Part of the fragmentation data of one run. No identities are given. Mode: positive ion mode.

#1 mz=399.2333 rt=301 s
279.079 100
345.259 100
143.099 92
131.966 86
269.220 85
313.143 83
283.090 80
379.249 76
379.137 69
113.056 68

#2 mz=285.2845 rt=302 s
285.283 100
101.029 38
232.121 36
165.031 34
215.202 30
241.233 30
240.230 30
131.089 29
242.257 29
129.064 28

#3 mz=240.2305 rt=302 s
240.231 100
163.073 31
201.091 28
198.091 28
153.107 27
221.155 25
195.102 24
149.092 22
197.111 22
153.023 21

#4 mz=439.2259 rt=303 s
439.230 100
437.201 14
211.067 13
148.163 13
225.023 12
123.078 11
437.231 11
310.982 11
210.210 10
405.283 10

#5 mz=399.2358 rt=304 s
399.240 100
227.128 73
178.121 50
267.336 48
109.119 47
95.054 46
223.105 44
346.215 43
380.251 43
380.161 42

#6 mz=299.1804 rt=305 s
299.185 100
240.231 69
257.248 31
241.232 25
188.965 21
240.066 19
205.119 18
239.238 17
280.158 17
193.908 17

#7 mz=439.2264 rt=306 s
439.229 100
232.804 41
107.095 40
411.174 40
179.116 39
230.004 36
261.115 36
436.212 35
337.238 34
395.676 34

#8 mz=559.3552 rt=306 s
525.293 100
409.183 75
355.183 71
143.093 70
227.064 68
519.100 65
529.216 65
557.333 65
213.119 63
369.191 63

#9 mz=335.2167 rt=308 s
335.218 100
333.198 14
293.778 13
291.106 12
95.048 12
262.112 11
125.923 10
241.861 10
315.172 10
333.163 10

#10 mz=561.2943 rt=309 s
373.176 100
559.317 100
415.232 76
557.823 76
412.753 74
543.281 70
530.167 68
257.097 67
526.264 65
258.081 61

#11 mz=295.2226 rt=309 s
293.171 100
228.954 51
249.023 50
277.085 47
280.170 47
177.163 44
183.094 42
284.156 41
235.105 40
257.244 39

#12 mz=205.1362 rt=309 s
187.188 100
152.184 70
136.141 69
145.099 62
171.138 58
108.046 54
203.182 44

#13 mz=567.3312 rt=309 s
565.367 100
93.070 54
390.211 44
479.245 39
565.227 37
496.225 36
535.331 36
343.210 34
431.241 34
231.179 33

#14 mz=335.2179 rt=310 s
335.217 100
333.169 27
317.083 19
182.007 16
186.166 16
181.878 15
223.095 15
295.131 15
303.738 15
299.198 14

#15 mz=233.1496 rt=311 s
233.147 100
221.129 42
192.937 37
197.150 34
167.088 33
152.947 30
218.070 30
175.108 28
110.994 26
231.134 26

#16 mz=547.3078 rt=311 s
529.303 100
511.285 61
355.210 59
341.186 52
199.096 51
359.213 44
125.060 43
172.106 43
369.136 42
310.259 38

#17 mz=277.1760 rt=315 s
277.176 100
125.071 13
219.085 13
103.060 12
210.839 11
250.288 10
103.015 9
213.922 9
201.885 8

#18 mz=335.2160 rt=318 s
335.215 100
333.194 16
112.133 13
286.998 11
209.036 9
241.078 9
255.259 9
314.159 9
238.145 9
275.163 9

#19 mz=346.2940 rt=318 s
344.155 100
161.822 95
95.085 93
109.008 87
165.087 87
233.159 82
227.202 80
169.007 75
137.002 71
251.848 62

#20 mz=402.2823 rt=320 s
402.285 100
230.137 30
174.071 19
195.024 11
102.056 10
231.007 10
290.153 10
233.153 10
318.172 10
338.236 10

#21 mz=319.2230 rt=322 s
317.204 100
301.211 61
317.169 57
299.200 56
205.124 49
234.063 49
248.104 41
252.241 41
206.146 40
137.090 37

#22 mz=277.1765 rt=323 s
277.175 100
275.156 42
166.201 32
247.089 29
183.115 23
254.058 22
119.085 22
233.153 22
236.913 22
124.986 21

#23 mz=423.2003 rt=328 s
423.202 100
421.260 12
421.209 12
376.224 10
383.166 9
368.188 8
221.016 8
237.829 8
361.183 8
155.860 8

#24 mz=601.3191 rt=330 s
583.303 100
415.236 52
565.300 44
584.324 44
413.216 43
484.707 38
565.072 37
397.230 34
323.133 34
414.234 34

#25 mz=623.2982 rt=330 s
623.300 100
621.411 45
621.356 45
326.142 30
149.099 27
251.135 23
164.916 22
517.232 20
211.085 20
523.256 20

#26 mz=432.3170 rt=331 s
254.248 100
298.273 65
145.111 49
386.211 48
97.065 46
280.168 45
415.243 45
421.211 44
255.246 43
391.998 43

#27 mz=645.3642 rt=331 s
643.362 100
227.122 47
118.136 44
231.215 33
629.316 33
187.003 31
115.080 30
257.113 30
631.939 30
491.236 29

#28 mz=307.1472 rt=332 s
307.147 100
123.122 41
305.172 38
227.078 35
209.080 33
159.881 29
296.096 27
245.062 24
181.050 23
192.078 23

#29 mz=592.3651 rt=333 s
589.342 100
590.273 78
123.084 77
245.125 77
341.009 77
384.232 77
321.178 75
485.198 75
581.172 73
179.876 70

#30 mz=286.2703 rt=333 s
268.263 100
269.270 23
238.252 20
284.291 17
123.120 16
198.194 14
251.261 14
237.786 13
153.094 12
197.185 12

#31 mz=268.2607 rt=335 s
222.160 100
95.083 88
192.948 74
240.063 74
251.205 68
261.285 68
211.096 67
233.138 54
251.117 51

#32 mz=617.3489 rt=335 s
615.349 100
615.304 68
454.494 51
445.279 50
444.217 48
117.068 47
251.135 44
277.172 44
147.048 43
164.084 43

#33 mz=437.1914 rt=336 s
435.270 100
437.193 73
435.206 47
251.183 35
391.160 33
186.076 32
245.113 32
161.102 29
235.142 29
148.873 27

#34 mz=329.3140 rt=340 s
268.264 100
329.311 39
98.050 27
269.269 22
126.101 22
159.112 22
157.105 20
235.173 20
209.048 18
286.277 17

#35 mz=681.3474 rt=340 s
681.347 100
679.353 50
333.200 39
451.321 39
233.083 38
308.190 37
155.001 35
299.111 35
267.098 34
646.365 34

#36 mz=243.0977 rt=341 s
216.100 100
206.126 90
114.999 87
205.136 82
111.078 77
201.181 72
115.961 71
148.017 69
227.952 69
229.111 69

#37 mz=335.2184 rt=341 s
335.215 100
287.113 21
293.127 19
295.180 14
159.949 14
196.006 14
333.155 13
220.112 12
121.101 11
213.050 11

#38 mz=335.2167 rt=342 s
335.215 100
333.205 22
121.103 17
318.240 13
220.206 12
78.068 12
227.043 12
319.100 11
217.075 10
276.211 10

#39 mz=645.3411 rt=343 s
643.371 100
167.096 92
642.359 92
579.375 83
338.126 81
351.221 81
188.793 80
121.101 77
589.609 77
213.111 75

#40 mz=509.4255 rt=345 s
266.210 100
267.212 20
507.283 10
291.848 8
257.135 8
214.832 7
265.189 7
507.254 7
427.015 7
479.124 6

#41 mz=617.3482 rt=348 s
599.346 100
227.127 83
429.248 77
615.337 66
430.295 56
260.160 55
430.260 54
411.237 54
241.141 50
415.229 50

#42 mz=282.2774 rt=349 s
282.276 100
247.244 34
206.083 29
252.269 27
236.165 25
219.917 23
267.287 23
189.165 21
163.144 20
214.960 18

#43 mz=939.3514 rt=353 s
337.103 100
625.239 42
338.108 26
626.235 26
311.122 19
142.939 18
312.132 14
627.230 14
620.235 13
621.258 13

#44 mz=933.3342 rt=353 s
619.217 100
337.107 58
267.053 44
311.126 36
451.028 34
620.230 33
371.077 29
625.224 27
206.017 27
292.163 26

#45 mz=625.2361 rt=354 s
337.104 100
338.109 52
227.131 46
423.317 45
128.836 40
311.124 36
161.096 33
337.160 33
251.151 31
379.222 31

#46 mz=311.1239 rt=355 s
311.125 100
296.296 35
142.941 29
173.092 24
119.083 23
293.213 21
209.045 19
131.085 18
259.192 18
294.219 18

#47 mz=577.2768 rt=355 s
337.103 100
312.131 66
261.107 56
311.123 50
352.173 41
284.120 40
295.200 40
112.081 34
171.107 34
389.257 34

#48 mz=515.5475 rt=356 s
258.279 100
513.300 27
459.242 16
491.228 13
347.108 13
495.259 11
495.406 11
356.170 11
337.102 10
478.767 10

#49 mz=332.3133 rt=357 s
332.309 100
105.035 84
203.134 58
255.870 58
291.151 53
149.055 50
176.010 48
330.193 48
316.230 45
125.018 41

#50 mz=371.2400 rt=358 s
171.100 100
194.901 62
369.200 61
263.154 60
284.089 60
227.129 59
183.101 57
350.151 57
296.343 54
258.289 50

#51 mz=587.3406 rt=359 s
569.325 100
399.244 77
551.313 63
227.128 62
381.221 54
400.246 45
397.227 40
587.349 40
249.114 36
91.053 34

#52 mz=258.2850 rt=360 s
256.302 100
188.096 37
134.107 36
227.160 32
174.890 32
214.158 32
229.150 31
256.194 30
187.166 28
223.253 28

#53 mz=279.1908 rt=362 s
277.178 100
117.139 23
122.910 22
140.965 20
98.973 19
219.174 18
133.065 17
275.993 14
110.140 11

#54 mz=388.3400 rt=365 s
388.340 100
269.247 92
365.721 36
345.263 33
245.116 32
377.697 30
182.999 30
272.926 29
149.026 28
288.163 28

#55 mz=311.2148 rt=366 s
293.211 100
296.295 71
193.130 44
147.120 42
196.120 33
294.238 33
219.141 31
251.198 31
233.190 30
296.254 30

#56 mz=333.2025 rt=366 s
333.199 100
175.124 37
131.091 37
269.161 36
125.113 34
137.025 34
227.060 34
179.062 32
293.079 31
319.110 31

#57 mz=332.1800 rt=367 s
332.184 100
299.262 28
252.838 27
247.121 26
251.186 24
208.137 22
239.237 22
245.072 22
105.029 22
330.347 21

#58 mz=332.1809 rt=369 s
332.183 100
177.119 15
325.733 14
243.219 12
105.035 12
304.186 12
227.826 11
239.228 11
326.189 11
228.130 11

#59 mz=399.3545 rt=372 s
296.294 100
297.298 42
380.216 31
347.197 28
399.358 25
281.238 23
286.150 23
383.144 23
392.192 23
355.141 22

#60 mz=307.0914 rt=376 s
307.093 100
163.073 41
193.122 18
305.192 16
305.155 15
164.073 13
158.027 12
264.150 12
106.039 12
171.097 11

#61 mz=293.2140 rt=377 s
244.070 100
231.001 92
109.061 87
247.196 85
277.221 85
291.155 76
163.103 68
291.234 66
144.106 64
291.181 62

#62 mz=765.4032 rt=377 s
762.409 100
763.425 88
731.504 86
195.104 79
334.174 76
763.065 71
421.330 69
752.452 69
762.147 69
169.121 68

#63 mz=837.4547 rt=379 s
837.460 100
835.467 84
835.522 38
711.409 33
833.900 32
399.183 31
713.475 31
829.475 31
155.118 30
675.380 30

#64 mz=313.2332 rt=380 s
313.237 100
149.061 65
261.050 27
175.142 24
105.032 23
298.271 23
185.024 23
137.130 21
151.121 19
255.230 18

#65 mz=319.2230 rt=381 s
319.224 100
301.215 56
85.898 49
106.129 35
199.145 32
317.203 28
235.035 25
106.026 23
96.956 9
282.803 5

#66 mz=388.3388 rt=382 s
388.342 100
132.102 29
283.259 28
332.262 15
92.993 15
167.075 15
257.230 14
310.174 14
362.037 14
367.172 13

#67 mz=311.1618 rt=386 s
135.044 100
311.160 50
268.998 45
165.095 44
228.057 40
309.197 39
125.031 38
136.050 38
217.198 38
105.867 37

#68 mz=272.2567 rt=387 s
272.257 100
255.229 32
211.200 19
254.242 15
171.162 10
161.134 10
165.128 10
95.085 10
256.172 9
149.082 8

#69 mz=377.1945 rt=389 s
297.241 100
298.242 40
377.195 17
333.189 13
375.248 12
285.201 11
135.040 11
233.032 11
293.867 11
299.254 10

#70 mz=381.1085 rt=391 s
381.111 100
297.241 46
299.238 28
265.831 27
105.033 26
129.094 26
265.182 25
317.211 24
241.128 21
298.234 21

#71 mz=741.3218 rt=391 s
399.178 100
365.124 25
400.181 21
401.180 18
332.169 12
401.105 10
381.897 9
515.229 8
134.108 8
725.471 8

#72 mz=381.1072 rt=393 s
381.112 100
311.150 28
212.211 20
379.172 17
379.284 16
326.023 16
309.124 15
379.242 15
282.957 11
366.258 10

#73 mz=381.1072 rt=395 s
381.112 100
297.197 41
379.283 39
227.124 39
306.192 39
208.114 37
189.784 34
379.335 32
279.236 29
331.179 29

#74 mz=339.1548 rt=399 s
339.158 100
337.104 25
305.207 21
163.213 18
142.934 17
303.218 16
228.906 15
135.059 15
208.930 13
222.118 13

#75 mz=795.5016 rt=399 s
795.507 100
331.292 38
473.378 35
455.376 34
401.254 33
504.298 32
456.377 24
142.944 24
477.244 23
539.156 23

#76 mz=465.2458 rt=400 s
385.290 100
386.298 26
142.037 24
135.077 22
360.937 22
376.908 22
439.055 21
440.165 19
463.300 19
385.137 19

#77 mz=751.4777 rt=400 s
751.477 100
749.457 29
408.322 23
484.278 21
487.200 20
648.797 18
194.135 18
579.355 18
214.123 17
725.391 17

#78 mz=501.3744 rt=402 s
245.139 100
313.269 97
498.309 70
196.140 47
271.225 47
161.089 45
227.133 44
313.214 43
97.099 40
287.160 38

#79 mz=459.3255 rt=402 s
459.327 100
136.918 13
122.071 12
299.262 10
341.125 10
352.214 10
235.081 9
318.175 9
455.143 9
149.072 8

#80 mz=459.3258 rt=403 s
459.330 100
199.958 21
179.100 20
241.159 19
425.338 19
119.083 18
456.329 17
343.210 16
356.256 15
457.273 15

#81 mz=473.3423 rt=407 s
473.340 100
219.091 34
411.441 32
432.151 32
451.918 32
426.214 30
199.145 29
370.138 28
370.326 28
225.116 27

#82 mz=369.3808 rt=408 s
369.385 100
324.330 18
367.147 6
227.064 5
323.183 4
345.223 4
337.267 4
321.989 4
159.114 4
328.195 4

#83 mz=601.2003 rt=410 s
601.208 100
599.382 28
365.135 27
564.325 16
133.105 15
183.112 15
518.365 15
556.837 14
514.172 13
563.923 13

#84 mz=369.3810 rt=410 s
369.382 100
324.328 14
367.306 8
289.130 7
351.198 7
322.761 7
354.732 6
331.230 5
106.098 5
245.070 5

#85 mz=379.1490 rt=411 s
379.150 100
377.233 14
357.240 14
110.973 12
367.180 11
363.327 10
177.137 10
213.169 9
341.295 9
377.294 8

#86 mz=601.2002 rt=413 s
601.201 100
556.851 6
233.073 6
273.186 6
534.825 5
312.239 5
593.836 5
265.247 5
191.036 5
579.715 5

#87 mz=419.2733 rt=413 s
419.276 100
417.379 21
416.361 19
295.121 11
279.203 10
417.429 10
380.737 10
417.212 10
153.126 9
318.282 9

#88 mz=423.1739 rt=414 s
423.176 100
369.193 12
421.293 12
315.236 11
126.063 11
265.162 10
407.341 10
212.751 9
173.147 9
278.100 9

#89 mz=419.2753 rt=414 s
419.277 100
417.377 25
416.365 18
210.111 12
297.286 12
155.066 12
85.946 12
309.205 11
399.275 11
294.062 10

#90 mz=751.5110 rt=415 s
751.519 100
749.450 12
373.766 10
561.662 9
226.947 8
337.095 8
317.027 8
633.301 8
689.382 7
221.132 7

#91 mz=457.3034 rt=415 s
457.308 100
454.818 55
454.774 45
454.804 41
373.713 38
441.337 33
123.080 27
454.293 27
221.132 27
303.204 26

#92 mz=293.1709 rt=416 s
293.173 100
181.051 41
277.115 29
291.212 26
215.097 19
104.127 19
291.170 18
127.078 16
181.125 16
208.928 15

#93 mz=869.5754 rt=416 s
869.579 100
867.471 11
311.303 10
379.211 10
432.996 9
751.340 9
867.084 8
233.081 8
305.148 8
852.982 8

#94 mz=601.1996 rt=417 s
601.206 100
505.817 15
349.805 14
209.158 13
589.740 12
233.090 12
560.380 12
245.082 11
373.219 11
599.336 11

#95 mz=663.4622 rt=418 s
663.463 100
402.263 9
316.099 8
105.033 8
222.024 8
303.238 8
109.098 7
394.236 7
587.441 7
593.822 7

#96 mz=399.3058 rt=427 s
399.308 100
311.297 37
281.245 11
286.089 10
343.269 9
139.005 8
397.094 8
170.106 8
377.016 8
94.940 7

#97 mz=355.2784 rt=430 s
355.282 100
299.259 13
331.292 13
129.067 11
193.161 10
164.104 9
313.204 8
313.306 8
295.275 8
200.133 8

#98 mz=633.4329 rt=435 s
631.452 100
182.122 86
564.022 86
592.008 83
596.919 82
517.291 79
380.972 77
243.005 76
367.413 76
545.213 71

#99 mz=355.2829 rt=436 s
355.281 100
313.306 8
350.270 7
337.197 7
352.359 7
337.281 7
255.135 7
279.213 7
350.326 6
353.290 6

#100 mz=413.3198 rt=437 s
413.321 100
411.358 52
158.107 36
384.145 32
121.101 29
269.200 28
293.230 26
411.307 26
312.292 25
324.329 24

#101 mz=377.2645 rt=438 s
377.266 100
195.123 78
367.211 34
133.082 34
184.210 32
299.204 28
124.087 24
295.186 22
345.841 22
164.975 20

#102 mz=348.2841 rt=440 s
348.284 100
121.921 17
127.008 17
172.791 15
299.035 15
341.811 15
214.068 14
307.255 14
253.174 13
259.073 13

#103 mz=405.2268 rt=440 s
325.273 100
405.231 35
346.730 26
269.135 26
358.201 25
389.308 25
257.908 24
241.159 23
325.194 23
171.874 22

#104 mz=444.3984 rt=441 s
444.402 100
311.296 91
134.119 39
442.419 29
207.064 29
312.299 28
442.344 27
435.779 27
299.257 26
301.249 26

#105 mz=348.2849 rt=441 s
348.284 100
165.028 42
232.091 42
151.099 40
197.069 39
314.166 39
331.262 39
298.158 36
329.255 35
133.091 34

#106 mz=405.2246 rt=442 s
325.266 100
362.118 22
169.085 20
256.125 19
217.028 19
247.246 18
96.097 18
129.019 16
387.249 16
214.083 16

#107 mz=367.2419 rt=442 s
367.246 100
365.135 43
340.142 8
324.326 7
243.206 7
114.988 7
152.986 7
209.114 7
303.138 7
331.186 6

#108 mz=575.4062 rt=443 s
575.412 100
494.971 21
284.764 16
365.675 15
568.289 15
111.076 14
119.090 14
367.252 14
397.345 14
233.082 14

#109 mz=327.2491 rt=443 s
327.253 100
325.194 25
307.271 16
325.268 13
227.195 11
109.096 11
247.133 11
127.116 10
285.275 10
95.968 10

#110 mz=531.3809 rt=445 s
531.386 100
529.310 39
251.180 28
503.778 28
201.164 26
529.346 26
347.164 24
222.855 23
230.995 22
529.248 22

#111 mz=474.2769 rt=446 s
474.283 100
471.233 85
472.244 46
424.182 41
471.833 40
213.149 37
435.310 37
443.692 37
121.074 35
437.355 34

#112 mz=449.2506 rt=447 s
369.296 100
449.256 17
370.302 15
371.305 10
369.354 8
182.840 7
358.294 7
276.234 7
369.108 7
425.695 6

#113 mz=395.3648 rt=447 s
395.366 100
377.306 58
202.173 56
184.126 48
133.105 43
329.312 38
275.279 37
133.081 36
393.228 36
128.069 33

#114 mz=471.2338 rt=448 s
471.235 100
428.315 17
469.245 17
189.167 16
406.176 15
468.806 15
217.086 14
412.357 14
142.940 14
107.086 13

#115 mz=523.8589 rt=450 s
523.867 100
515.345 99
521.377 69
389.273 59
483.214 59
520.505 59
364.200 58
298.161 56
444.476 55
170.104 51

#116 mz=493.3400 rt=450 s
493.333 100
413.328 90
491.333 40
425.224 34
490.950 34
469.268 33
491.293 31
409.223 30
486.277 30
311.301 29

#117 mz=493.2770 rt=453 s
413.322 100
460.294 20
414.326 15
491.337 10
415.317 10
460.805 9
461.300 8
411.452 7
267.902 7
491.444 7

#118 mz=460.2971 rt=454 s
460.300 100
457.814 16
339.330 13
436.178 9
351.699 9
410.888 9
449.301 9
432.925 9
285.278 8
443.655 8

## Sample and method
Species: Homo sapiens
Acquired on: maXis
Study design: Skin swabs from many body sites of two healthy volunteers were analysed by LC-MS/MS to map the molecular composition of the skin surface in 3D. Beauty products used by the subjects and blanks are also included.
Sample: method: electrospray ionization (positive), C18 reverse phase, maXis Impact; material: skin swab; extract: ethanol-water (1:1); clinical group: healthy
Study: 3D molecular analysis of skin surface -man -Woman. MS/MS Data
